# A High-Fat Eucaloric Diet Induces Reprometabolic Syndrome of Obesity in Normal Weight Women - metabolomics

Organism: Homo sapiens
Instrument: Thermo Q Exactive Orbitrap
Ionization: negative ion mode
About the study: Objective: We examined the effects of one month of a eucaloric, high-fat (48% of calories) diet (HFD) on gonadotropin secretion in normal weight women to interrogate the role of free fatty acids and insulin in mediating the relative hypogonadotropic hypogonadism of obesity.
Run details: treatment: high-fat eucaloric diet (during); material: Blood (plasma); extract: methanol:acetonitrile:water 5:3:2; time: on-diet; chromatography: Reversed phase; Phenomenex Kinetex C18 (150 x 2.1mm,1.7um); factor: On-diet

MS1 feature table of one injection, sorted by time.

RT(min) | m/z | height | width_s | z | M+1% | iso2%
2.71 | 392.320 | 7.7e4 | 4 | - | - | -
2.71 | 672.353 | 6.3e4 | 11 | - | - | -
2.71 | 375.262 | 5.9e4 | 15 | - | - | -
2.71 | 752.560 | 5.7e4 | 5 | - | - | -
2.71 | 687.506 | 3.7e5 | 2 | 1 | 56 | -
2.71 | 389.283 | 1.9e5 | 18 | - | - | -
2.71 | 419.151 | 1.8e5 | 2 | - | - | -
2.71 | 69.808 | 1.4e5 | 2 | - | - | -
2.71 | 581.456 | 1.4e5 | 1 | - | - | -
2.71 | 67.726 | 1.0e5 | 2 | - | - | -
2.71 | 521.395 | 8.7e4 | 3 | - | - | -
2.71 | 363.195 | 6.9e4 | 1 | - | - | -
2.71 | 669.299 | 6.1e4 | 7 | - | - | -
2.71 | 701.539 | 5.0e4 | 5 | - | - | -
2.72 | 559.474 | 2.0e5 | 2 | - | - | -
2.72 | 392.283 | 2.0e5 | 9 | - | - | -
2.72 | 160.934 | 1.8e5 | 18 | - | - | -
2.72 | 536.381 | 1.6e5 | 11 | - | - | -
2.72 | 329.249 | 1.5e5 | 2 | - | - | -
2.72 | 753.626 | 1.4e5 | 2 | - | - | -
2.72 | 364.211 | 1.4e5 | 2 | - | - | -
2.72 | 615.361 | 6.7e4 | 7 | - | - | -
2.72 | 511.359 | 6.6e4 | 11 | - | - | -
2.72 | 474.389 | 6.2e4 | 8 | - | - | -
2.72 | 256.846 | 1.3e5 | 17 | - | - | -
2.72 | 445.332 | 1.3e5 | 5 | 1 | 46 | -
2.72 | 337.192 | 1.0e5 | 2 | - | - | -
2.72 | 415.209 | 6.8e4 | 2 | - | - | -
2.72 | 831.599 | 5.9e4 | 5 | - | - | -
2.73 | 201.906 | 1.2e5 | 20 | - | - | -
2.74 | 197.058 | 9.2e4 | 9 | - | - | -
2.74 | 244.084 | 6.9e4 | 6 | - | - | -
2.74 | 238.110 | 6.7e4 | 2 | - | - | -
2.74 | 137.054 | 6.6e4 | 2 | - | - | -
2.74 | 155.045 | 6.4e4 | 3 | - | - | -
2.75 | 190.109 | 6.2e4 | 5 | - | - | -
2.75 | 154.040 | 5.6e4 | 3 | - | - | -
2.75 | 239.105 | 3.3e5 | 3 | - | - | -
2.75 | 155.035 | 2.4e5 | 4 | - | - | -
2.75 | 214.109 | 1.9e5 | 4 | - | - | -
2.75 | 253.121 | 1.5e5 | 3 | - | - | -
2.75 | 238.085 | 1.4e5 | 5 | - | - | -
2.75 | 137.071 | 1.0e5 | 9 | - | - | -
2.75 | 265.121 | 9.2e4 | 4 | - | - | -
2.75 | 557.458 | 8.5e4 | 7 | - | - | -
2.75 | 854.589 | 8.2e4 | 17 | - | - | -
2.75 | 160.087 | 7.8e4 | 5 | - | - | -
2.75 | 258.100 | 7.8e4 | 3 | - | - | -
2.75 | 415.307 | 7.4e4 | 3 | - | - | -
2.75 | 172.051 | 7.2e4 | 5 | - | - | -
2.75 | 168.077 | 7.1e4 | 2 | - | - | -
2.75 | 147.075 | 6.9e4 | 4 | - | - | -
2.75 | 235.074 | 6.2e4 | 5 | - | - | -
2.75 | 253.084 | 6.2e4 | 3 | - | - | -
2.75 | 268.096 | 6.2e4 | 2 | - | - | -
2.75 | 227.068 | 5.9e4 | 5 | - | - | -
2.76 | 156.056 | 3.6e5 | 4 | - | - | -
2.76 | 115.029 | 2.0e5 | 6 | - | - | -
2.76 | 174.066 | 1.9e5 | 3 | - | - | -
2.76 | 223.073 | 1.7e5 | 4 | - | - | -
2.76 | 148.070 | 1.5e5 | 3 | - | - | -
2.76 | 180.077 | 1.3e5 | 7 | - | - | -
2.76 | 181.051 | 1.2e5 | 6 | - | - | -
2.76 | 174.086 | 1.0e5 | 14 | - | - | -
2.76 | 249.089 | 1.0e5 | 6 | - | - | -
2.76 | 279.111 | 9.9e4 | 5 | - | - | -
2.76 | 149.054 | 9.6e4 | 7 | - | - | -
2.76 | 124.014 | 9.5e4 | 6 | - | - | -
2.76 | 185.057 | 9.2e4 | 6 | - | - | -
2.76 | 268.132 | 9.2e4 | 9 | - | - | -
2.76 | 199.081 | 8.5e4 | 10 | - | - | -
2.76 | 267.111 | 8.2e4 | 3 | - | - | -
2.76 | 226.073 | 8.0e4 | 8 | - | - | -
2.76 | 269.116 | 7.8e4 | 7 | - | - | -
2.76 | 145.059 | 7.7e4 | 3 | - | - | -
2.76 | 291.112 | 7.5e4 | 5 | - | - | -
2.76 | 141.066 | 7.5e4 | 14 | - | - | -
2.76 | 174.041 | 7.4e4 | 3 | - | - | -
2.76 | 163.098 | 7.2e4 | 6 | - | - | -
2.76 | 292.132 | 7.2e4 | 2 | - | - | -
2.76 | 250.085 | 7.1e4 | 6 | - | - | -
2.76 | 263.105 | 6.9e4 | 4 | - | - | -
2.76 | 245.116 | 6.8e4 | 5 | - | - | -
2.76 | 169.061 | 6.4e4 | 10 | - | - | -
2.76 | 136.014 | 6.2e4 | 4 | - | - | -
2.76 | 132.922 | 6.1e4 | 9 | - | - | -
2.76 | 148.087 | 6.1e4 | 8 | - | - | -
2.76 | 220.084 | 6.1e4 | 4 | - | - | -
2.76 | 231.089 | 6.1e4 | 6 | - | - | -
2.76 | 790.562 | 6.0e4 | 7 | - | - | -
2.76 | 213.097 | 6.0e4 | 2 | - | - | -
2.76 | 281.127 | 5.8e4 | 4 | - | - | -
2.76 | 81.044 | 1.8e5 | 7 | - | - | -
2.76 | 176.046 | 1.1e5 | 3 | - | - | -
2.76 | 94.028 | 7.5e4 | 6 | - | - | -
2.77 | 116.923 | 2.2e5 | 9 | - | - | -
2.77 | 215.010 | 7.9e4 | 31 | - | - | -
2.77 | 853.580 | 1.1e5 | 20 | - | - | -
2.77 | 871.692 | 5.9e4 | 1 | - | - | -
2.79 | 571.513 | 2.0e5 | 3 | 1 | 55 | -
2.79 | 309.205 | 1.1e5 | 2 | - | - | -
2.79 | 156.990 | 4.8e4 | 2 | - | - | -
2.80 | 119.035 | 2.8e5 | 2 | - | - | -
2.80 | 192.077 | 1.2e5 | 6 | - | - | -
2.80 | 190.109 | 4.8e4 | 2 | - | - | -
2.81 | 203.105 | 6.0e4 | 4 | - | - | -
2.81 | 589.337 | 4.9e4 | 5 | - | - | -
2.81 | 827.565 | 3.8e5 | 13 | 1 | 42 | -
2.81 | 216.853 | 3.2e5 | 22 | - | - | -
2.81 | 687.579 | 2.5e5 | 27 | 1 | 52 | -
2.81 | 389.336 | 2.5e5 | 36 | - | - | -
2.81 | 403.325 | 2.1e5 | 24 | - | - | -
2.81 | 844.608 | 1.4e5 | 34 | 1 | 54 | -
2.81 | 146.965 | 1.3e5 | 27 | - | - | -
2.81 | 217.854 | 8.9e4 | 20 | - | - | -
2.81 | 843.592 | 8.7e4 | 22 | - | - | -
2.81 | 805.580 | 7.4e4 | 7 | - | - | -
2.81 | 192.088 | 6.8e4 | 6 | - | - | -
2.81 | 537.383 | 6.6e4 | 4 | - | - | -
2.81 | 141.029 | 5.8e4 | 5 | - | - | -
2.81 | 277.184 | 5.6e4 | 3 | - | - | -
2.81 | 368.265 | 5.5e4 | 8 | - | - | -
2.81 | 795.576 | 5.4e4 | 5 | - | - | -
2.82 | 792.577 | 3.5e5 | 19 | - | - | -
2.82 | 116.924 | 2.8e5 | 3 | - | - | -
2.82 | 473.385 | 2.0e5 | 29 | 1 | 40 | -
2.82 | 614.359 | 1.8e5 | 12 | - | - | -
2.82 | 612.332 | 1.4e5 | 33 | - | - | -
2.82 | 194.905 | 1.3e5 | 13 | - | - | -
2.82 | 617.483 | 1.1e5 | 22 | 1 | 45 | -
2.82 | 94.028 | 9.3e4 | 3 | - | - | -
2.82 | 205.966 | 7.2e4 | 3 | - | - | -
2.82 | 109.003 | 6.9e4 | 5 | - | - | -
2.82 | 198.931 | 6.5e4 | 6 | - | - | -
2.82 | 194.988 | 6.5e4 | 4 | - | - | -
2.82 | 137.082 | 5.9e4 | 3 | - | - | -
2.82 | 93.824 | 5.9e4 | 11 | - | - | -
2.82 | 106.047 | 5.7e4 | 3 | - | - | -
2.82 | 298.156 | 5.3e4 | 3 | - | - | -
2.82 | 535.411 | 9.4e4 | 5 | - | - | -
2.83 | 401.291 | 1.8e5 | 3 | - | - | -
2.83 | 207.105 | 6.1e4 | 2 | - | - | -
2.83 | 899.493 | 5.1e4 | 2 | - | - | -
2.84 | 613.330 | 6.2e4 | 8 | - | - | -
2.84 | 117.931 | 5.3e4 | 7 | - | - | -
2.85 | 389.330 | 2.2e5 | 13 | - | - | -
2.85 | 375.314 | 1.1e5 | 9 | - | - | -
2.85 | 142.019 | 7.4e4 | 27 | - | - | -
2.85 | 802.561 | 3.2e5 | 22 | - | - | -
2.85 | 818.591 | 2.3e5 | 16 | - | - | -
2.85 | 804.576 | 1.5e5 | 15 | - | - | -
2.85 | 587.340 | 1.2e5 | 25 | - | - | -
2.85 | 389.344 | 9.7e4 | 3 | - | - | -
2.85 | 750.544 | 8.4e4 | 28 | - | - | -
2.85 | 868.603 | 8.0e4 | 17 | - | - | -
2.85 | 465.308 | 7.2e4 | 19 | - | - | -
2.85 | 765.556 | 6.7e4 | 4 | - | - | -
2.85 | 615.361 | 6.5e4 | 8 | - | - | -
2.85 | 390.339 | 5.9e4 | 3 | - | - | -
2.85 | 404.329 | 5.6e4 | 4 | - | - | -
2.85 | 323.221 | 5.3e4 | 2 | - | - | -
2.85 | 599.370 | 5.1e4 | 3 | - | - | -
2.86 | 116.940 | 5.4e4 | 1 | - | - | -
2.86 | 871.692 | 7.5e4 | 6 | - | - | -
2.87 | 331.265 | 3.7e5 | 2 | 1 | 20 | -
2.87 | 748.529 | 5.6e4 | 7 | - | - | -
2.87 | 106.036 | 2.5e5 | 8 | - | - | -
2.87 | 778.561 | 2.1e5 | 18 | - | - | -
2.87 | 366.269 | 1.5e5 | 32 | - | - | -
2.87 | 375.269 | 1.5e5 | 36 | - | - | -
2.87 | 131.009 | 9.5e4 | 3 | - | - | -
2.87 | 537.416 | 9.4e4 | 2 | - | - | -
2.87 | 830.592 | 9.4e4 | 10 | - | - | -
2.87 | 124.014 | 9.3e4 | 5 | - | - | -
2.87 | 786.673 | 7.4e4 | 5 | - | - | -
2.87 | 157.086 | 6.6e4 | 10 | - | - | -
2.87 | 136.014 | 6.6e4 | 3 | - | - | -
2.87 | 258.100 | 5.2e4 | 2 | - | - | -
2.88 | 415.322 | 1.4e5 | 2 | - | - | -
2.88 | 190.062 | 1.1e5 | 27 | - | - | -
2.88 | 215.093 | 8.1e4 | 12 | - | - | -
2.88 | 265.121 | 7.4e4 | 7 | - | - | -
2.88 | 163.098 | 7.2e4 | 2 | - | - | -
2.88 | 208.062 | 7.1e4 | 4 | - | - | -
2.88 | 151.070 | 7.0e4 | 9 | - | - | -
2.88 | 111.038 | 6.9e4 | 3 | - | - | -
2.88 | 582.378 | 6.8e4 | 27 | - | - | -
2.88 | 313.079 | 5.6e4 | 5 | - | - | -
2.88 | 212.057 | 5.0e4 | 4 | - | - | -
2.88 | 137.054 | 8.4e4 | 6 | - | - | -
2.88 | 124.998 | 7.7e4 | 3 | - | - | -
2.88 | 226.073 | 7.0e4 | 3 | - | - | -
2.89 | 116.924 | 3.5e5 | 3 | - | - | -
2.89 | 465.307 | 6.3e4 | 4 | - | - | -
2.89 | 820.606 | 9.6e4 | 16 | - | - | -
2.89 | 613.385 | 6.9e4 | 8 | - | - | -
2.89 | 267.112 | 6.6e4 | 4 | - | - | -
2.90 | 754.576 | 3.0e5 | 27 | 1 | 55 | -
2.90 | 727.549 | 1.7e5 | 21 | - | - | -
2.90 | 819.596 | 1.1e5 | 16 | - | - | -
